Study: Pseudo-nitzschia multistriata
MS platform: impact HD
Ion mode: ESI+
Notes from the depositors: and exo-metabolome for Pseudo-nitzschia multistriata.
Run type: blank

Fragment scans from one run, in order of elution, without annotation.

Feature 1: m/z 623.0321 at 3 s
strong (>30%): 477.985 540.003 558.015 623.033
medium (5-30%): 289.930 331.942 351.950 353.947 373.955 393.963 395.960 413.969 415.967 455.981 457.978 475.989 541.005
weak (<5%): 478.985

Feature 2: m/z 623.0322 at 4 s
strong (>30%): 477.984 540.003 558.015 623.032
medium (5-30%): 287.932 289.929 331.942 351.950 393.963 413.970 415.965 455.982 457.980 475.989 478.985 541.008 559.018
weak (<5%): 395.957

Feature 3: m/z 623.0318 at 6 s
strong (>30%): 477.985 540.004 558.015 623.032
medium (5-30%): 289.930 331.943 351.950 393.962 413.970 415.965 455.983 457.978 475.988 541.005
weak (<5%): 269.921 353.945 373.957 411.974

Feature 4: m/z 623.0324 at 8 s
strong (>30%): 477.985 540.004 558.015 623.032
medium (5-30%): 289.929 290.914 329.945 331.942 351.951 353.947 393.963 413.970 415.965 455.981 457.980 475.988 541.005
weak (<5%): 373.956

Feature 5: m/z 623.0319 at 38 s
strong (>30%): 477.985 540.004 558.014 623.032
medium (5-30%): 289.928 291.924 331.942 351.950 353.945 393.962 413.970 415.967 455.982 457.979 475.989 541.005
weak (<5%): 373.955 395.959

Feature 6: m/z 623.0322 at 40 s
strong (>30%): 477.985 540.003 558.014 623.031
medium (5-30%): 289.929 331.943 351.950 393.962 413.971 415.967 455.982 457.978 475.989 541.006
weak (<5%): 125.962 287.935 290.913 559.018

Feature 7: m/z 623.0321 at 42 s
strong (>30%): 477.985 540.004 558.015 623.032
medium (5-30%): 287.934 289.930 331.943 351.948 393.963 413.969 415.966 455.982 457.979 475.989 541.008
weak (<5%): 269.922 353.947 559.017

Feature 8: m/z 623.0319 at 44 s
strong (>30%): 477.985 540.003 558.014 623.032
medium (5-30%): 289.929 331.942 351.949 353.944 373.954 393.962 413.967 415.965 455.982 457.977 475.989 541.005
weak (<5%): 269.921 478.983

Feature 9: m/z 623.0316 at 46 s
strong (>30%): 477.984 540.003 558.015 623.032
medium (5-30%): 287.933 289.928 291.925 331.943 351.950 393.963 413.971 415.965 455.982 457.979 475.989 541.007
weak (<5%): 329.947 353.945

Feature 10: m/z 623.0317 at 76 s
strong (>30%): 477.986 540.003 558.013 623.032
medium (5-30%): 289.929 290.911 331.942 351.951 353.945 373.955 393.963 413.969 415.966 455.981 457.978 475.989 478.980 541.004

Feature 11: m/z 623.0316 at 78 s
strong (>30%): 477.984 540.004 558.014 623.032
medium (5-30%): 331.944 351.948 393.963 413.970 415.965 455.981 457.978 475.989 541.007
weak (<5%): 245.919 289.929 333.940 395.959 478.985

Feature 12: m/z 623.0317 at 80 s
strong (>30%): 477.985 540.003 558.015 623.032
medium (5-30%): 287.934 289.928 290.914 331.943 351.951 393.962 413.970 415.964 455.982 457.978 475.989 541.005 559.018
weak (<5%): 391.968

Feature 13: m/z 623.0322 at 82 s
strong (>30%): 477.984 540.003 558.015 623.032
medium (5-30%): 289.928 291.927 331.942 351.949 353.943 393.963 413.969 415.966 455.984 457.977 475.989 541.005 559.018
weak (<5%): 373.956

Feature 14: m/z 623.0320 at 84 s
strong (>30%): 477.985 540.003 558.016 623.032
medium (5-30%): 289.928 331.942 351.949 393.961 413.970 415.964 455.983 475.988 541.005
weak (<5%): 287.934 290.914 395.958 457.979 559.018

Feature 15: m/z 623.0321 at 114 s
strong (>30%): 477.986 540.003 558.014 623.032
medium (5-30%): 287.934 289.929 331.941 351.950 393.962 413.969 415.965 455.981 457.978 475.988 541.007
weak (<5%): 290.912 353.947 478.987

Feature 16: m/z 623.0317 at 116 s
strong (>30%): 477.986 540.004 623.032
medium (5-30%): 289.930 331.941 351.948 353.945 393.962 413.970 415.966 455.981 457.978 475.991 541.006 558.014
weak (<5%): 333.940 373.953 411.973

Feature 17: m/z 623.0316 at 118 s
strong (>30%): 477.984 540.004 558.016 623.032
medium (5-30%): 287.932 289.930 329.945 331.943 351.950 373.956 393.962 413.970 415.966 455.983 475.989 541.006
weak (<5%): 333.939 478.985

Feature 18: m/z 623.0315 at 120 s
strong (>30%): 477.984 540.003 623.032
medium (5-30%): 289.929 331.943 351.948 353.945 393.962 395.962 413.970 415.966 455.983 475.989 478.983 541.009 558.015
weak (<5%): 373.954 559.016

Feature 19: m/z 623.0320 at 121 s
strong (>30%): 477.984 540.004 558.014 623.033
medium (5-30%): 269.921 289.928 331.943 351.949 393.964 413.971 415.964 455.983 457.978 475.990 541.007
weak (<5%): 125.961 287.934 395.960

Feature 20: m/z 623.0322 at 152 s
strong (>30%): 477.984 540.004 558.015 623.033
medium (5-30%): 289.930 291.926 331.941 351.949 393.963 413.970 415.967 455.983 457.979 475.990 541.006
weak (<5%): 269.922 290.913 353.943

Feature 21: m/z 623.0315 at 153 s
strong (>30%): 477.985 540.003 558.013 623.033
medium (5-30%): 289.928 331.944 351.951 353.944 393.960 413.968 415.966 455.983 457.978 475.990 541.006
weak (<5%): 311.936 329.946 333.939

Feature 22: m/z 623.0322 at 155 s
strong (>30%): 477.985 540.003 623.032
medium (5-30%): 287.934 289.930 331.942 351.948 353.944 373.954 393.962 413.969 415.966 455.982 475.989 541.006 558.014 559.019
weak (<5%): 457.975

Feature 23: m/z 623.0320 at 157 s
strong (>30%): 477.985 540.004 623.032
medium (5-30%): 289.928 331.941 351.950 393.963 413.970 415.966 455.981 457.978 475.990 541.005 558.015
weak (<5%): 290.915 291.925 333.938 391.966

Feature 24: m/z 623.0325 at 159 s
strong (>30%): 477.985 540.004 558.015 623.033
medium (5-30%): 287.934 289.929 290.911 331.942 351.951 373.956 393.963 413.971 415.966 455.981 457.978 475.988 541.007
weak (<5%): 333.940

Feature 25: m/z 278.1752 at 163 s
strong (>30%): 91.018 105.036 117.038 155.059 178.054 179.062 191.064 192.068 203.064 204.071 205.080 218.089 233.113
medium (5-30%): 129.040 193.079 217.080 219.092 278.174

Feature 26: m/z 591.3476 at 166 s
strong (>30%): 278.175
medium (5-30%): 233.114 279.179
weak (<5%): 105.037 234.118

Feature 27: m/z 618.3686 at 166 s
strong (>30%): 278.176 540.003
medium (5-30%): 233.114 279.178 331.942 393.964 413.968 415.969 455.981 475.990 477.984 558.017
weak (<5%): 287.932 289.926 351.950 457.976 493.999 541.004

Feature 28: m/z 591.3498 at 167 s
strong (>30%): 278.176
medium (5-30%): 233.114 279.178
weak (<5%): 91.019 117.038 234.117 280.181

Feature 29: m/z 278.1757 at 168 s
strong (>30%): 91.018 105.036 117.038 155.059 191.063 205.080 218.089 233.114
medium (5-30%): 129.041 178.054 179.062 192.068 193.077 203.065 204.070 219.093 234.117 278.174

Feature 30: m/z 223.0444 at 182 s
strong (>30%): 169.010 190.978 207.012 208.991
medium (5-30%): 73.006 91.020 150.996 154.996 170.010 170.988 191.979 192.976 194.973 196.955 208.011 209.991 210.990 214.967

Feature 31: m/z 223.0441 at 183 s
strong (>30%): 91.022 150.998 169.009 176.957 190.979 207.013 208.993
medium (5-30%): 170.987 189.001 194.969

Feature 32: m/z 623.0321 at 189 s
strong (>30%): 477.984 540.004 558.015 623.031
medium (5-30%): 289.931 331.939 351.949 393.963 413.971 415.965 455.984 475.989 478.981 541.009
weak (<5%): 269.920 287.933 395.963 457.979

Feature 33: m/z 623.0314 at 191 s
strong (>30%): 477.985 540.003 558.016 623.031
medium (5-30%): 287.931 289.930 331.942 333.937 351.952 353.944 393.962 413.968 415.964 455.982 457.974 475.987 541.006 559.019

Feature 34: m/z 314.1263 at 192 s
strong (>30%): 268.081
medium (5-30%): 184.089 212.089 269.085 286.092
weak (<5%): 240.085 270.090 287.098

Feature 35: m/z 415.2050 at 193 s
strong (>30%): 119.054
medium (5-30%): 107.054 120.057 135.051
weak (<5%): 108.057 119.029 129.025 133.034 136.054

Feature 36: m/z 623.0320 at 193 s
strong (>30%): 477.986 540.003 558.017 623.032
medium (5-30%): 269.920 289.927 331.944 351.951 393.962 413.971 415.965 455.981 457.983 475.990 541.008
weak (<5%): 353.946 373.955 478.984

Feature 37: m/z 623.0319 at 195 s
strong (>30%): 475.991 477.986 540.006 558.015 623.033
medium (5-30%): 287.934 289.929 331.940 351.950 393.963 413.970 415.966 455.983 457.978 541.005
weak (<5%): 333.936 411.971 478.986

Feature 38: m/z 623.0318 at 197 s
strong (>30%): 477.984 540.004 558.015 623.031
medium (5-30%): 287.933 331.942 351.950 393.962 413.970 415.963 455.983 457.978 475.989 541.006
weak (<5%): 289.926 329.944 333.934 395.957

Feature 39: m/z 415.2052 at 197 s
strong (>30%): 119.054
medium (5-30%): 91.018 107.053 120.059 121.069 135.052
weak (<5%): 104.028 111.012 117.038 123.049 134.035

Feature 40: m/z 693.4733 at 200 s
strong (>30%): 521.453
medium (5-30%): 95.050 109.067 211.184 237.202 286.230 311.244 522.456
weak (<5%): 81.034 123.085 137.027 153.101 219.190 285.231 403.187 549.514

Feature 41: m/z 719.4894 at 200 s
strong (>30%): 547.472 548.473
medium (5-30%): 111.085 135.086 194.981 219.189 237.202 238.208 311.242 351.167 545.461 549.479
weak (<5%): 81.034 99.045 121.069 149.105 309.231 551.495

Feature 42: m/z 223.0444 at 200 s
strong (>30%): 190.979 207.011 208.992
medium (5-30%): 91.021 132.929 132.984 148.994 150.996 169.011 170.992 189.001 194.975 196.952 209.993 210.989 212.986 214.967
weak (<5%): 208.009

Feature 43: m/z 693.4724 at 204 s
strong (>30%): 521.452 522.460
medium (5-30%): 211.187 237.201 311.242 523.456
weak (<5%): 95.049 111.087 123.085 137.105 184.050 212.191 285.226 381.183 519.432 524.470

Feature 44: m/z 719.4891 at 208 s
strong (>30%): 547.473
medium (5-30%): 81.031 121.069 135.088 137.102 149.107 184.050 194.979 237.205 311.244 548.477 549.480 550.490
weak (<5%): 109.065 111.085 123.013 238.204 313.259

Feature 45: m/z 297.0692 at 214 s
strong (>30%): 225.021 266.984 283.016
medium (5-30%): 73.007 226.025 227.006 228.005 228.982 249.972 265.002 267.979 268.981 281.036 284.019 285.011

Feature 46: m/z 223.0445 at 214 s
strong (>30%): 190.979 208.991
medium (5-30%): 148.999 170.989 207.013 214.966

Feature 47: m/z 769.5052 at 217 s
strong (>30%): 184.050 313.261 597.486 598.489
medium (5-30%): 93.032 95.050 121.070 124.967 133.074 137.104 239.218 241.176 285.204 311.245 314.263 367.269 521.454 595.475

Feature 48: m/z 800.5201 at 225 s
strong (>30%): 184.051
medium (5-30%): 146.955 167.082 181.100 185.095 199.111 383.236
weak (<5%): 124.972 125.068 143.043 185.053 186.097 217.125 384.246 423.226 487.213 619.466 800.520

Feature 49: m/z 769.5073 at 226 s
strong (>30%): 184.050 313.263 597.486
medium (5-30%): 85.064 107.052 191.119 199.127 267.193 311.246 312.254 314.269 359.247 367.260 598.484 599.492 767.472
weak (<5%): 159.094 173.110

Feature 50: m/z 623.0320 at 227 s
strong (>30%): 477.984 540.003 623.033
medium (5-30%): 125.962 287.934 289.928 331.941 351.951 393.961 413.972 415.967 455.982 457.979 475.990 541.005 558.015 619.443 620.444

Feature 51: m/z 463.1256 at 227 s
strong (>30%): 223.044 225.025 299.049
medium (5-30%): 224.047 226.021 227.004 281.036 283.024 285.004 287.994 300.049 301.044 302.055 355.060 359.018 461.370
weak (<5%): 285.994 303.011

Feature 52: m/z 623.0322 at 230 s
strong (>30%): 540.003 623.032
medium (5-30%): 331.940 333.938 351.946 393.962 413.969 415.967 455.980 457.977 475.988 477.984 541.009 558.016
weak (<5%): 287.935 289.927 290.918 478.994

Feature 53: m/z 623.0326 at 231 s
strong (>30%): 477.985 540.005 623.033
medium (5-30%): 125.962 287.931 289.930 331.943 351.952 393.961 395.952 413.973 415.967 455.983 475.991 478.983 541.007 558.015 559.020

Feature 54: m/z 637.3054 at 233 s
strong (>30%): 337.013 393.077 525.177 581.242 582.245
medium (5-30%): 147.089 239.028 338.016 394.081 469.111 526.180 583.257 637.308
weak (<5%): 148.093 278.991 295.099 634.460 635.125

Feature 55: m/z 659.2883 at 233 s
strong (>30%): 659.288
medium (5-30%): 113.030 184.047 195.076 253.118 439.196 521.454

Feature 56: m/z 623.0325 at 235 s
strong (>30%): 477.986 540.004 623.032
medium (5-30%): 125.962 290.914 329.943 331.944 351.948 373.952 393.964 413.971 415.962 455.980 457.979 475.989 478.987 541.007 558.015

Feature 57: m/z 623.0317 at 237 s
strong (>30%): 477.983 540.004 558.016 623.032
medium (5-30%): 247.916 290.915 331.938 351.946 353.947 393.961 413.974 415.966 455.983 457.980 475.992 541.006
weak (<5%): 125.959 333.938

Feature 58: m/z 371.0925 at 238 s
strong (>30%): 268.964 284.996 299.048
medium (5-30%): 73.008 91.022 167.030 169.010 225.025 266.984 267.984 269.964 281.037 283.018 285.996 286.993 300.049 301.046 303.007

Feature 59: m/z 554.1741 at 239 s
strong (>30%): 223.044 225.024 284.995 299.048 355.060 356.061
medium (5-30%): 91.022 224.045 281.035 285.996 286.995 300.048 301.046 303.007 357.057 359.019 371.091 373.074

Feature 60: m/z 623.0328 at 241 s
strong (>30%): 477.986 540.003 558.018 623.032
medium (5-30%): 289.928 331.942 351.949 393.962 413.967 415.964 455.982 475.990 541.008 542.016 559.018 602.018
weak (<5%): 395.960 411.974

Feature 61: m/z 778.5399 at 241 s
strong (>30%): 184.050
medium (5-30%): 146.953 185.054 573.486 595.469 719.463 778.541
weak (<5%): 86.061 574.491 596.478 720.471

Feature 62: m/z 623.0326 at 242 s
strong (>30%): 477.985 540.004 623.032
medium (5-30%): 245.917 289.926 291.924 331.940 351.951 373.956 393.962 395.958 413.971 415.968 455.983 457.977 475.989 541.007 558.014

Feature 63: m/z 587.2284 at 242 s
strong (>30%): 587.229
medium (5-30%): 455.220 456.224 481.202 482.203 483.218 484.215 485.221 499.204 511.208 512.214 527.206 543.249
weak (<5%): 137.102 496.180 500.230 528.207 544.242

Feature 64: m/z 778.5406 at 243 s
strong (>30%): 184.050
medium (5-30%): 146.954 185.055 573.485 595.468 719.468 778.538
weak (<5%): 86.059 124.969 355.058 357.043 359.019 574.491 596.473 597.479 720.460 721.483

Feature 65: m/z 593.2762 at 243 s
strong (>30%): 533.253 593.275
medium (5-30%): 310.294 337.101 533.340 534.253 565.276 590.430 591.267 591.422
weak (<5%): 505.213 531.237 561.243

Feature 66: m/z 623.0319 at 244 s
strong (>30%): 477.986 540.004 558.016 623.030
medium (5-30%): 269.924 289.926 311.937 329.952 331.945 351.949 393.962 395.964 413.968 415.960 455.981 457.982 475.986 541.007

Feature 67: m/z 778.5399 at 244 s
strong (>30%): 184.050
medium (5-30%): 146.954 185.055 573.484 595.468 596.475 719.469 720.465 778.537
weak (<5%): 86.059 124.969 164.967 186.055 355.064 360.020 547.467 574.496 721.481

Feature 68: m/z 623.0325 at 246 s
strong (>30%): 477.983 540.004 623.032
medium (5-30%): 269.922 287.938 289.932 331.943 351.948 393.964 395.955 413.968 415.963 455.981 475.989 478.983 541.004 558.014 559.011

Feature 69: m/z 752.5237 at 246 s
strong (>30%): 184.050
medium (5-30%): 146.955 185.094 369.218 569.454 693.448 752.526
weak (<5%): 86.060 167.081 185.055 547.471 570.457

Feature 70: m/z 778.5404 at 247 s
strong (>30%): 184.050
medium (5-30%): 146.955 185.050 573.487 595.468 596.469 719.463 720.469 775.413 778.538
weak (<5%): 86.061 124.970 223.041 574.485 593.447 597.485 721.469 776.409

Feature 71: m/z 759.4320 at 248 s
strong (>30%): 184.050 759.432
weak (<5%): 86.060 124.969 167.081 185.053 185.094 186.097 369.218 370.222 391.200 575.317 756.483 756.553 757.562

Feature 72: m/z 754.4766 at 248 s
strong (>30%): 167.082 184.050 185.094
medium (5-30%): 111.048 143.042 146.954 185.053 186.098 351.206 369.217 754.476
weak (<5%): 124.969 168.085 203.107 370.221 553.333 569.451 752.523

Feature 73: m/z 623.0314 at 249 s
strong (>30%): 477.987 540.003 558.016 623.033
medium (5-30%): 269.923 289.931 331.943 349.957 351.950 352.934 393.960 413.968 415.965 455.982 457.976 475.990 478.982 541.006

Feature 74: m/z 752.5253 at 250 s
strong (>30%): 184.050
medium (5-30%): 146.955 547.470 569.450 693.447 752.522
weak (<5%): 86.059 124.967 185.052 185.093 570.452 694.454
